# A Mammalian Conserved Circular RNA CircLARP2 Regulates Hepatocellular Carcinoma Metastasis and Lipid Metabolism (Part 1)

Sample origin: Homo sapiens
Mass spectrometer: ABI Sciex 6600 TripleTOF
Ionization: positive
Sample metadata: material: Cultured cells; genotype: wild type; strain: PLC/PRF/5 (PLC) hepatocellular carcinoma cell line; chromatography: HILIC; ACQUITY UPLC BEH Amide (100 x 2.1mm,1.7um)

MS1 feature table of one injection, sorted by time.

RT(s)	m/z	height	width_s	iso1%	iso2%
825	313.2730	1.0e7	8	19	-
825	794.6841	6.3e6	7	56	-
825	537.5228	4.1e6	5	32	-
825	602.6217	3.9e6	6	47	-
825	1132.0411	1.9e6	5	108	-
826	614.6222	2.1e7	6	55	13
826	650.6429	1.8e7	7	47	15
826	818.6615	1.4e7	8	53	-
826	812.6967	3.6e6	5	-	-
826	1174.0536	3.4e6	4	97	-
826	1200.0661	3.3e6	2	88	-
826	946.7222	2.6e6	5	-	-
826	1159.0594	2.1e6	4	-	-
826	875.6552	1.8e6	4	-	-
827	863.6953	1.4e7	6	59	15
827	892.6741	1.4e7	6	47	-
827	579.5340	1.2e7	6	39	15
827	645.5412	1.0e7	5	34	-
827	920.7077	8.8e6	11	69	-
827	1150.8195	4.7e6	7	66	30
827	1216.0620	2.5e6	3	69	-
827	635.4997	2.4e6	4	-	-
827	1075.8676	1.9e6	4	-	-
828	784.6207	1.1e7	9	54	14
828	1789.4341	4.2e6	3	71	-
828	867.6594	4.0e6	5	-	-
828	646.6486	1.8e6	7	-	-
829	1656.3972	3.4e6	7	-	-
830	797.6893	1.6e7	9	-	-
830	605.5493	4.8e6	12	-	-
830	1138.8155	4.6e6	8	62	-
830	1685.3793	4.2e6	9	117	-
832	814.6698	6.3e6	11	-	-
832	1641.3770	5.2e6	5	136	-
832	1659.3692	4.3e6	8	101	69
832	842.1571	2.7e6	10	110	-
832	803.6678	2.0e6	11	-	-
833	1652.3715	1.8e7	7	163	83
833	1652.8727	1.1e7	7	269	-
833	894.6936	1.1e7	8	54	-
833	835.1741	6.0e6	10	-	-
833	1655.3838	5.2e6	6	-	-
833	1649.8640	4.8e6	7	75	-
833	367.3199	3.7e6	12	-	-
833	1657.8502	2.9e6	6	-	-
833	226.1196	2.7e6	9	-	-
833	874.6512	2.6e6	15	-	-
833	843.6604	2.2e6	6	-	-
833	1234.0294	1.9e6	9	210	-
834	853.6525	2.6e7	11	54	25
834	1245.0255	8.9e6	10	156	-
834	1242.0155	3.7e6	8	174	-
834	631.5631	3.7e6	9	-	-
834	632.5672	2.5e6	5	-	-
835	339.2887	5.2e6	12	29	-
835	640.5849	4.4e6	12	-	-
835	1276.5108	3.6e6	7	-	-
835	341.3044	3.4e6	15	-	-
835	666.6034	2.9e6	8	-	-
836	606.5527	1.7e6	5	-	-
836	778.6070	6.8e6	14	67	-
836	636.6281	6.3e6	7	56	-
836	866.6596	5.1e6	22	46	65
836	790.6670	4.8e6	10	52	-
836	810.6784	4.5e6	6	-	-
836	899.6521	3.9e6	16	-	-
836	1151.8216	3.6e6	8	-	-
836	1460.2315	3.0e6	5	86	-
836	618.6175	2.9e6	8	-	-
836	1277.0138	2.0e6	4	-	-
836	1279.0186	2.0e6	5	114	-
836	684.6488	1.7e6	4	-	-
837	603.5313	6.8e6	7	33	-
837	645.5413	6.1e6	5	40	-
837	855.7016	3.5e6	13	-	-
837	850.6725	3.2e6	5	-	-
837	838.1835	2.8e6	9	-	-
838	905.6673	6.7e6	8	49	-
838	629.5479	2.5e6	6	-	-
838	658.6094	2.0e6	5	49	-
838	996.7312	1.8e6	7	-	-
839	782.5667	3.2e6	11	-	-
839	918.6913	1.7e6	8	66	-
840	671.5577	5.1e6	7	45	-
840	1172.7997	4.0e6	7	79	28
841	610.6123	4.7e6	5	39	-
841	634.6111	1.8e6	5	50	-
842	692.6645	6.4e6	10	-	-
842	866.6990	2.6e6	12	54	-
842	580.6016	2.5e6	6	42	-
843	1010.7459	5.9e6	7	60	20
843	654.6130	2.1e6	7	-	-
843	850.6266	1.7e6	5	-	-
844	988.7643	8.5e6	7	56	27
844	732.5839	2.9e6	8	52	-
845	1296.2484	2.0e7	6	103	44
845	282.2785	1.6e7	12	21	-
845	686.5837	1.6e7	8	49	15
845	828.6456	1.3e7	7	54	17
845	749.7473	1.0e7	7	58	15
845	735.7313	7.5e6	6	51	14
845	721.7169	6.9e6	7	48	-
845	252.2680	5.0e6	11	-	-
845	646.6470	4.8e6	8	62	-
845	970.7539	4.3e6	7	73	-
845	878.6603	3.4e6	7	39	-
845	266.2747	2.5e6	12	-	-
845	266.2836	2.3e6	9	-	-
845	773.6547	1.7e6	7	-	-
845	820.7007	1.9e7	6	51	16
845	693.6878	1.4e7	8	55	17
845	600.6064	1.3e7	8	49	-
845	976.7638	1.1e7	6	62	25
845	838.7126	8.3e6	6	76	26
845	998.7462	5.9e6	7	69	27
845	687.6269	4.3e6	7	44	-
845	800.5676	1.7e6	6	-	-
846	860.6932	1.5e7	7	57	23
846	658.6486	8.0e6	7	65	21
846	652.6580	7.4e6	8	48	-
846	1341.3072	2.6e6	6	96	49
846	1367.9115	2.4e6	8	82	45
847	1292.2149	1.9e7	7	86	49
847	660.5672	3.6e6	8	26	-
847	824.6130	2.2e6	6	-	-
848	802.6304	1.6e7	9	51	12
848	1270.2322	6.3e6	7	83	45
848	661.6111	5.7e6	9	-	-
848	723.7306	3.4e6	8	-	-
848	874.6280	1.8e6	5	-	-
848	654.6393	1.7e6	9	53	-
849	1485.3049	1.9e6	18	-	-
851	1456.2827	2.4e7	5	103	56
851	1266.1994	2.0e7	5	99	46
851	656.6326	1.6e7	8	49	-
851	711.6272	9.5e6	7	40	-
851	843.7298	9.0e6	7	43	13
851	636.6267	7.9e6	7	49	17
851	667.6729	7.7e6	4	45	-
851	602.6222	6.2e6	6	40	-
851	666.6497	6.1e6	4	-	-
851	574.5914	5.8e6	7	41	-
851	1244.2173	5.5e6	4	92	39
851	674.6430	4.8e6	7	38	-
851	881.7182	4.0e6	9	-	-
851	1434.3006	3.8e6	4	101	52
851	922.7234	3.4e6	9	63	-
851	368.3878	3.2e6	10	31	-
851	662.6143	3.2e6	8	31	-
851	913.8161	2.7e6	7	71	-
851	709.7169	2.4e6	6	49	-
851	824.6868	2.4e6	11	61	-
851	1664.3394	2.4e6	3	93	-
851	899.7998	2.3e6	6	-	-
851	774.6341	2.2e6	15	46	-
851	724.7341	2.2e6	5	-	-
851	340.3568	2.0e6	8	-	-
851	885.7841	2.0e6	6	-	-
851	946.7237	1.7e6	8	-	-
851	857.7538	2.5e7	6	63	18
851	651.6463	1.7e7	7	-	-
851	236.2366	5.0e6	5	-	-
851	856.7381	5.0e6	6	-	-
851	896.6486	3.4e6	9	64	34
851	251.2000	2.5e6	203	-	-
851	773.6219	2.3e6	8	-	-
851	865.6077	1.8e6	7	66	-
852	850.6520	2.1e7	10	47	-
852	1624.3854	1.3e7	6	139	63
852	902.6630	2.2e6	8	-	-
853	904.7131	7.1e6	9	61	-
853	880.7138	5.2e6	9	-	-
853	920.7067	1.9e6	6	-	-
853	1663.3539	1.8e6	7	-	-
855	988.7642	7.9e6	8	62	-
856	854.6979	1.7e7	13	52	-
856	884.7085	1.3e7	9	50	16
856	1482.2990	1.1e7	5	92	50
856	1010.7466	6.9e6	5	65	21
856	970.7534	5.0e6	6	59	29
856	646.6481	4.6e6	7	55	-
856	802.6677	3.8e6	12	-	-
856	696.6257	2.1e6	10	-	-
856	975.7561	2.0e6	15	-	-
856	876.6804	1.7e6	12	71	-
857	612.6067	2.5e7	6	43	-
857	1318.2311	2.2e7	6	83	43
857	262.2525	2.0e7	6	22	-
857	839.6954	1.5e7	7	48	-
857	692.6652	5.4e6	9	-	-
857	600.6068	3.2e6	6	-	-
857	280.2630	3.1e6	6	24	-
857	1296.2474	2.9e6	6	107	54
857	654.6390	2.3e6	7	-	-
857	721.7173	2.2e6	6	62	-
857	735.7315	2.0e6	7	-	-
858	693.6871	4.2e6	7	54	-
858	749.7475	2.6e6	7	-	-
859	686.5835	8.5e6	9	49	16
859	907.2584	7.9e6	7	83	48
860	906.2578	8.0e6	7	-	-
860	1227.8412	1.8e6	6	74	32
861	828.6826	1.9e7	15	-	-
861	858.6923	6.8e6	19	70	-
862	851.6979	1.6e7	8	51	15
862	813.6847	2.6e6	29	-	-
862	782.5660	2.1e6	50	46	-
862	490.4975	2.0e6	7	44	-
862	919.6864	1.8e6	9	60	-
862	685.5745	1.7e6	6	-	-
864	1186.8152	7.5e6	8	67	25
864	856.7130	5.2e6	15	55	-
864	685.6288	2.0e6	6	-	-
865	1164.8334	5.6e6	8	74	31
865	660.6644	2.4e6	8	53	11
865	1146.8228	2.0e6	9	69	36
868	672.6253	2.0e7	7	47	12
868	688.5999	1.8e6	6	46	20
869	804.6827	1.4e7	12	50	15
869	826.6648	2.2e6	13	53	-
869	1000.7714	1.9e6	11	66	-
869	308.2942	1.7e6	12	27	-
870	848.6936	2.0e7	7	56	-
870	808.7012	7.9e6	7	55	15
870	826.7116	5.5e6	7	56	-
870	864.6676	1.9e6	7	53	-
872	830.6971	2.7e7	11	54	15
872	836.6939	2.0e7	7	52	15
872	646.6099	1.4e7	7	42	-
872	652.6561	7.8e6	10	44	10
872	606.6176	7.3e6	7	45	10
872	814.7145	7.0e6	7	-	-
872	852.6763	4.8e6	8	50	-
872	634.6476	2.8e6	8	41	-
873	880.7146	3.6e6	14	53	-
873	946.7252	2.1e6	9	62	39
873	906.7299	1.9e6	12	55	18
875	684.6256	2.1e7	7	49	12
875	662.6438	9.4e6	7	47	13
875	626.6223	2.3e6	6	62	-
875	700.5989	2.2e6	6	54	19
877	668.6543	6.6e6	9	47	12
877	690.6361	2.8e6	8	55	14
877	1320.2475	2.0e6	7	92	-
880	600.6068	2.5e7	6	46	10
880	264.2681	1.9e7	7	21	-
880	650.6435	1.3e7	9	47	-
880	826.7112	9.9e6	7	50	12
880	674.5833	9.6e6	8	45	15
880	646.6463	6.8e6	16	49	10
880	786.6363	6.5e6	8	49	-
880	680.6649	3.9e6	7	-	-
880	681.6866	2.9e6	7	59	16
880	588.6069	2.9e6	7	37	-
880	737.7476	2.8e6	7	58	12
880	864.6671	2.4e6	7	55	36
880	723.7320	2.1e6	6	51	-
880	709.7172	1.9e6	7	57	-
880	808.6184	1.8e6	8	73	-
880	848.6936	2.8e7	8	54	20
880	1294.2314	1.8e7	5	91	45
880	808.7010	1.4e7	6	56	15
880	800.6880	5.1e6	13	59	14
880	250.2525	5.1e6	6	20	-
880	837.6815	2.2e6	16	-	-
880	735.5684	1.8e6	16	50	17
881	1002.7800	1.3e7	8	63	24
881	660.6644	7.0e6	8	55	11
881	984.7696	6.1e6	8	67	25
882	1024.7619	1.8e7	8	64	21
882	688.6221	2.1e6	8	31	-
885	900.7310	7.2e6	12	22	4
885	920.7065	6.1e6	11	60	-
885	624.6278	4.5e6	8	52	-
885	868.6745	1.7e6	9	59	-
886	846.6934	1.2e7	10	51	-
887	1230.1163	3.7e6	7	87	38
887	565.5546	2.1e6	6	41	-
888	605.5472	2.0e7	7	40	-
888	894.6906	1.0e7	10	53	22
888	673.5734	8.5e6	13	-	-
888	607.5661	7.8e6	6	48	10
888	663.5315	5.4e6	7	33	12
888	341.3046	3.4e6	7	23	-
888	1272.1267	2.8e6	6	73	35
888	962.6788	1.8e6	12	58	20
889	922.7204	2.0e6	14	55	-
890	694.6337	1.8e6	8	48	23
891	843.7303	2.9e7	10	56	17
891	699.5888	1.2e7	8	47	14
891	865.7124	8.5e6	10	54	18
891	631.5628	4.7e6	15	42	-
892	752.6906	2.5e6	7	60	20
892	715.5646	1.9e6	7	48	21
893	482.9532	4.5e6	7	60	-
893	964.8991	1.9e6	6	66	22
894	939.7877	3.6e6	9	63	22
895	725.6045	2.4e6	8	46	13
896	657.5789	2.6e6	9	42	-
896	965.8041	1.8e6	15	61	22
898	656.6305	4.6e6	7	45	-
898	689.5822	2.5e6	6	53	14
899	385.3459	2.0e6	6	28	-
900	268.2994	1.8e6	8	18	-
901	638.6435	8.7e6	7	43	-
901	660.6255	3.3e6	7	48	14
901	620.6331	2.7e6	7	52	11
901	288.9215	2.1e6	44	-	-
902	608.6330	1.4e7	7	45	10
902	980.2767	3.9e6	7	83	78
902	630.6162	2.8e6	8	-	-
903	698.6409	2.3e7	6	46	13
903	714.6148	2.2e6	6	40	-
904	676.6593	1.2e7	7	50	16
904	640.6370	2.4e6	6	57	-
905	830.6613	1.4e7	8	55	15
905	689.6428	5.2e6	7	45	-
905	1348.2779	3.5e6	4	87	44
905	852.6436	3.0e6	7	57	-
906	862.7089	1.8e7	8	60	17
907	292.2993	2.1e6	8	29	-
908	822.7163	2.0e7	7	59	18
908	840.7267	1.5e7	7	55	19
908	695.7042	1.0e7	7	51	15
908	751.7633	9.8e6	7	54	14
908	660.6621	9.8e6	9	52	19
908	737.7478	6.6e6	8	57	19
908	723.7322	6.0e6	8	65	-
908	252.2680	2.7e6	7	29	-
908	740.6125	2.5e6	8	72	-
908	1512.3458	1.9e6	6	83	44
908	642.6537	1.7e6	7	51	-
909	1300.2799	2.7e7	6	96	45
909	368.3878	4.1e6	6	22	-
909	734.5964	3.1e6	8	63	-
910	688.5990	1.6e7	10	47	13
910	602.6221	1.5e7	6	42	10
910	282.2785	1.4e7	8	23	-
910	694.6805	5.6e6	10	-	-
910	882.7292	4.3e6	11	51	-
910	1345.3376	3.2e6	7	102	61
910	310.3097	2.1e6	9	24	-
910	771.5424	1.9e6	8	35	-
910	912.7402	1.7e6	8	46	-
910	856.7137	3.3e6	14	76	-
910	718.6147	1.8e6	9	52	-
911	845.7465	1.7e6	9	-	-
913	638.6433	1.7e6	7	42	-
915	886.7242	2.5e6	19	65	22
916	698.6415	3.1e6	8	51	-
918	288.9215	1.8e6	44	-	-
919	536.4374	4.6e6	6	45	9
923	840.6856	3.5e6	8	70	24
923	795.6284	2.1e6	8	64	19
923	817.6096	2.0e6	7	62	20
926	686.6412	1.7e7	6	49	12
926	832.7137	2.4e6	14	60	17
926	1367.8984	2.3e6	10	92	43
926	859.7328	2.1e6	15	-	-
926	702.6149	1.8e6	7	51	16
928	674.6412	1.1e7	7	46	12
928	634.6487	6.2e6	6	42	10
929	622.6487	5.7e6	7	48	10
929	1345.9165	3.8e6	11	78	37
929	1362.9430	2.5e6	11	77	35
929	383.3301	2.1e6	9	26	-
930	547.4714	1.2e7	9	40	-
930	602.6225	4.5e6	6	40	15
930	858.7291	4.2e6	15	-	-
931	1371.9318	7.9e6	10	78	39
931	1388.9585	4.7e6	10	88	50
931	564.6070	1.8e6	6	48	-
932	1393.9132	3.6e6	10	89	45
935	664.6590	1.1e7	7	48	-
935	628.6379	2.7e6	7	50	12
935	688.6483	1.7e6	7	-	-
936	926.7555	3.4e6	15	60	18
937	1054.2954	2.6e6	7	97	92
938	652.6590	1.0e7	7	48	11
938	1397.9476	5.7e6	10	100	43
938	874.7242	5.1e6	10	51	19
938	1414.9728	3.8e6	10	88	49
938	1419.9272	3.2e6	9	79	52
939	941.8028	1.3e7	8	64	21
939	701.6042	6.5e6	12	49	14
939	892.7158	3.1e6	8	71	26
939	963.7852	2.2e6	7	58	24
940	922.7216	2.4e6	11	64	26
941	900.7398	2.2e7	11	61	18
941	989.8007	3.1e6	8	70	26
941	743.5937	2.9e6	7	-	-
941	522.5600	2.0e6	6	36	-
943	967.8183	2.6e7	8	65	23
943	727.6197	1.3e7	7	52	13
943	722.6644	4.7e6	7	52	20
943	687.6263	4.2e6	7	42	14
943	423.3823	3.2e6	8	27	-
943	339.2889	3.2e6	9	20	-
943	1359.9316	2.5e6	10	76	36
943	750.6957	2.1e6	7	60	13
